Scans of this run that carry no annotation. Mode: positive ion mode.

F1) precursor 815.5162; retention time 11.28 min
m/z 158.967 (I 4224) m/z 175.106 (I 3112) m/z 201.150 (I 3335) m/z 226.958 (I 9999) m/z 482.831 (I 3112) m/z 541.358 (I 3112)
m/z 562.383 (I 3723) m/z 566.899 (I 3168) m/z 633.940 (I 3112) m/z 664.482 (I 3223)

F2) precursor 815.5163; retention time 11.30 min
m/z 159.045 (I 4867) m/z 226.955 (I 9999) m/z 239.982 (I 5216) m/z 296.710 (I 5129) m/z 362.934 (I 7737) m/z 409.165 (I 4867)
m/z 430.925 (I 8435) m/z 508.947 (I 4434) m/z 586.924 (I 5129) m/z 683.231 (I 4696)

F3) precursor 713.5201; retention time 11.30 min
m/z 132.991 (I 1514) m/z 158.970 (I 1659) m/z 226.960 (I 2158) m/z 256.968 (I 870) m/z 283.280 (I 1160) m/z 337.212 (I 886)
m/z 350.244 (I 1079) m/z 517.351 (I 886) m/z 711.436 (I 2463) m/z 713.530 (I 9999)

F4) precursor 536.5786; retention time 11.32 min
m/z 122.113 (I 2662) m/z 130.008 (I 2967) m/z 226.987 (I 5516) m/z 266.004 (I 6161) m/z 284.337 (I 9999) m/z 336.968 (I 2624)
m/z 469.400 (I 3309) m/z 533.441 (I 2549) m/z 534.426 (I 4602) m/z 534.642 (I 3614)

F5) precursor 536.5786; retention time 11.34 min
m/z 226.988 (I 4472) m/z 266.003 (I 9999) m/z 284.339 (I 2843) m/z 285.345 (I 3439) m/z 362.979 (I 2094) m/z 402.003 (I 2326)
m/z 469.402 (I 2067) m/z 470.410 (I 1939) m/z 533.463 (I 1990) m/z 534.634 (I 2223)

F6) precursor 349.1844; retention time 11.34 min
m/z 158.993 (I 3832) m/z 160.155 (I 3382) m/z 245.147 (I 2706) m/z 273.191 (I 3006) m/z 279.028 (I 3307) m/z 283.116 (I 2630)
m/z 318.222 (I 2706) m/z 347.183 (I 3533) m/z 347.213 (I 9999) m/z 347.348 (I 3307)

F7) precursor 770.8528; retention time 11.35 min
m/z 226.987 (I 9999) m/z 317.768 (I 1420) m/z 362.982 (I 3242) m/z 430.981 (I 4238) m/z 470.003 (I 1653) m/z 498.979 (I 2627)
m/z 566.977 (I 2330) m/z 634.978 (I 3664) m/z 702.971 (I 2160) m/z 703.968 (I 1991)

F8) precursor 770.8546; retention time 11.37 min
m/z 158.990 (I 1544) m/z 226.986 (I 9999) m/z 294.983 (I 1782) m/z 362.982 (I 4099) m/z 430.981 (I 1604) m/z 498.979 (I 1861)
m/z 566.976 (I 2020) m/z 634.970 (I 3723) m/z 635.969 (I 1525) m/z 702.969 (I 1861)

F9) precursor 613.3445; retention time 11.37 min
m/z 144.100 (I 5920) m/z 149.076 (I 5000) m/z 267.042 (I 4666) m/z 281.094 (I 4333) m/z 299.104 (I 7417) m/z 355.126 (I 6169)
m/z 356.124 (I 4333) m/z 362.987 (I 4833) m/z 611.269 (I 9999) m/z 611.700 (I 5000)

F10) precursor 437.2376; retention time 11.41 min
m/z 184.893 (I 560) m/z 320.871 (I 399) m/z 371.163 (I 306) m/z 434.299 (I 389) m/z 435.057 (I 306) m/z 435.229 (I 632)
m/z 435.300 (I 368) m/z 435.374 (I 301) m/z 435.734 (I 316) m/z 437.242 (I 9999)

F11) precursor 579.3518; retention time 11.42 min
m/z 226.956 (I 1542) m/z 227.092 (I 1765) m/z 227.957 (I 1217) m/z 256.265 (I 1542) m/z 502.516 (I 1177) m/z 536.587 (I 9999)
m/z 537.592 (I 1561) m/z 538.585 (I 1886) m/z 576.387 (I 1947) m/z 577.398 (I 1400)

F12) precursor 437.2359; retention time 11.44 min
m/z 214.251 (I 5637) m/z 266.982 (I 4543) m/z 385.334 (I 4272) m/z 387.274 (I 5271) m/z 391.374 (I 4272) m/z 406.211 (I 4543)
m/z 434.116 (I 4909) m/z 434.297 (I 5999) m/z 435.229 (I 9999) m/z 435.291 (I 9999)

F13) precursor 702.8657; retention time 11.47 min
m/z 158.989 (I 2966) m/z 226.988 (I 9999) m/z 362.991 (I 4848) m/z 430.983 (I 6293) m/z 498.985 (I 2004) m/z 566.983 (I 3105)
m/z 639.506 (I 1383) m/z 699.708 (I 1423) m/z 700.477 (I 1362) m/z 700.514 (I 1402)

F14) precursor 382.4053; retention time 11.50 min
m/z 168.972 (I 8367) m/z 175.931 (I 8727) m/z 184.869 (I 7276) m/z 189.978 (I 8001) m/z 273.003 (I 8367) m/z 286.126 (I 8367)
m/z 328.278 (I 6730) m/z 335.123 (I 9999) m/z 344.190 (I 6910) m/z 349.140 (I 8367)

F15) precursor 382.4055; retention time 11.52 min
m/z 158.112 (I 9999) m/z 166.048 (I 6985) m/z 180.046 (I 5542) m/z 181.904 (I 5542) m/z 252.204 (I 5782) m/z 299.064 (I 5419)
m/z 317.064 (I 5660) m/z 325.094 (I 5542) m/z 379.096 (I 6627) m/z 380.122 (I 6504)

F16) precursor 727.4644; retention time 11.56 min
m/z 158.966 (I 962) m/z 226.952 (I 1499) m/z 252.880 (I 729) m/z 456.847 (I 800) m/z 592.817 (I 669) m/z 620.467 (I 547)
m/z 657.397 (I 638) m/z 685.444 (I 1307) m/z 686.458 (I 1033) m/z 727.475 (I 9999)

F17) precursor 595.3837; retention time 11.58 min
m/z 158.941 (I 5341) m/z 226.924 (I 9999) m/z 268.271 (I 5130) m/z 294.905 (I 5185) m/z 362.887 (I 7120) m/z 430.859 (I 6179)
m/z 456.788 (I 5813) m/z 525.230 (I 9796) m/z 526.232 (I 5551) m/z 593.301 (I 5707)

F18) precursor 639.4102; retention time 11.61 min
m/z 226.955 (I 1980) m/z 265.966 (I 1739) m/z 294.943 (I 806) m/z 336.938 (I 749) m/z 360.296 (I 948) m/z 402.958 (I 778)
m/z 432.919 (I 1004) m/z 493.563 (I 820) m/z 569.324 (I 1797) m/z 639.420 (I 9999)

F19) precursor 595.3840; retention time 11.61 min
m/z 158.967 (I 1351) m/z 184.888 (I 1521) m/z 226.957 (I 1306) m/z 256.961 (I 922) m/z 430.911 (I 922) m/z 525.302 (I 1337)
m/z 558.565 (I 1121) m/z 592.401 (I 1136) m/z 593.363 (I 1060) m/z 595.391 (I 9999)

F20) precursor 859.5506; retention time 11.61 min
m/z 226.955 (I 4030) m/z 243.942 (I 1640) m/z 265.962 (I 1305) m/z 294.943 (I 1778) m/z 362.939 (I 1324) m/z 441.303 (I 1739)
m/z 539.870 (I 1383) m/z 707.506 (I 1542) m/z 857.704 (I 1225) m/z 859.560 (I 9999)

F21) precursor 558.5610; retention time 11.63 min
m/z 216.932 (I 757) m/z 226.956 (I 898) m/z 276.142 (I 627) m/z 296.340 (I 509) m/z 362.935 (I 714) m/z 385.185 (I 563)
m/z 515.346 (I 617) m/z 516.521 (I 1114) m/z 517.529 (I 704) m/z 558.565 (I 9999)

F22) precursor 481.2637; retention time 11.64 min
m/z 226.265 (I 4066) m/z 243.950 (I 4229) m/z 256.268 (I 8377) m/z 256.310 (I 4877) m/z 270.287 (I 4796) m/z 362.393 (I 4066)
m/z 408.910 (I 3985) m/z 441.302 (I 9999) m/z 442.307 (I 7318) m/z 479.516 (I 4229)

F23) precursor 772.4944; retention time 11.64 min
m/z 129.987 (I 1248) m/z 158.971 (I 1864) m/z 226.956 (I 9999) m/z 362.935 (I 1913) m/z 401.943 (I 1398) m/z 430.921 (I 3229)
m/z 498.912 (I 3461) m/z 499.932 (I 1264) m/z 566.906 (I 3078) m/z 634.891 (I 1281)

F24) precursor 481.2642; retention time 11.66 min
m/z 256.236 (I 5381) m/z 417.207 (I 2989) m/z 441.253 (I 9999) m/z 442.252 (I 4675) m/z 448.222 (I 3315) m/z 478.228 (I 2934)
m/z 478.439 (I 3370) m/z 478.478 (I 5328) m/z 479.205 (I 4348) m/z 481.271 (I 2989)

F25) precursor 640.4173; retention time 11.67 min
m/z 198.977 (I 4544) m/z 226.915 (I 4362) m/z 227.187 (I 4908) m/z 265.931 (I 5543) m/z 326.874 (I 4453) m/z 569.252 (I 5725)
m/z 638.432 (I 9999) m/z 638.533 (I 5091) m/z 638.628 (I 6727) m/z 640.415 (I 5816)

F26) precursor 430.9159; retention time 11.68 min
m/z 127.128 (I 510) m/z 158.945 (I 1904) m/z 226.924 (I 9999) m/z 228.927 (I 428) m/z 294.900 (I 597) m/z 362.881 (I 416)
m/z 415.206 (I 434) m/z 429.122 (I 445) m/z 429.211 (I 703) m/z 429.265 (I 1189)

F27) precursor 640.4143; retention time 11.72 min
m/z 45.038 (I 6277) m/z 108.065 (I 9999) m/z 122.081 (I 6977) m/z 129.969 (I 6625) m/z 310.276 (I 6625) m/z 362.929 (I 6277)
m/z 430.871 (I 6159) m/z 569.236 (I 9647) m/z 597.416 (I 6159) m/z 638.456 (I 6859)

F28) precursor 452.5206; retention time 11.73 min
m/z 172.077 (I 9313) m/z 179.126 (I 9313) m/z 226.927 (I 8620) m/z 259.090 (I 8964) m/z 296.971 (I 8964) m/z 312.309 (I 8277)
m/z 314.995 (I 9999) m/z 385.217 (I 9484) m/z 393.168 (I 9313) m/z 408.903 (I 8277)

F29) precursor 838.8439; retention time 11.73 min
m/z 158.943 (I 3286) m/z 226.924 (I 9999) m/z 265.930 (I 1910) m/z 362.884 (I 1893) m/z 430.861 (I 1465) m/z 432.869 (I 1304)
m/z 566.816 (I 3733) m/z 567.824 (I 1411) m/z 634.799 (I 2160) m/z 702.786 (I 2303)

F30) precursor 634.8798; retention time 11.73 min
m/z 158.945 (I 4462) m/z 226.925 (I 9276) m/z 294.906 (I 2290) m/z 362.885 (I 8866) m/z 363.885 (I 2058) m/z 430.861 (I 9999)
m/z 431.865 (I 1942) m/z 465.131 (I 2029) m/z 569.248 (I 2551) m/z 633.332 (I 2290)

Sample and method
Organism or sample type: Cyanobacteria
Mass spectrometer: maXis
Study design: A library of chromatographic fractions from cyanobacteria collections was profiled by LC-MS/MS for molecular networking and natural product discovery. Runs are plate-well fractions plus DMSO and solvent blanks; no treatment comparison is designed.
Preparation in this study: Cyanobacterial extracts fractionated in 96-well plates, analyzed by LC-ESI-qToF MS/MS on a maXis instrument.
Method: LC-ESI-qToF MS/MS, maXis
Title: Cyanobacteria
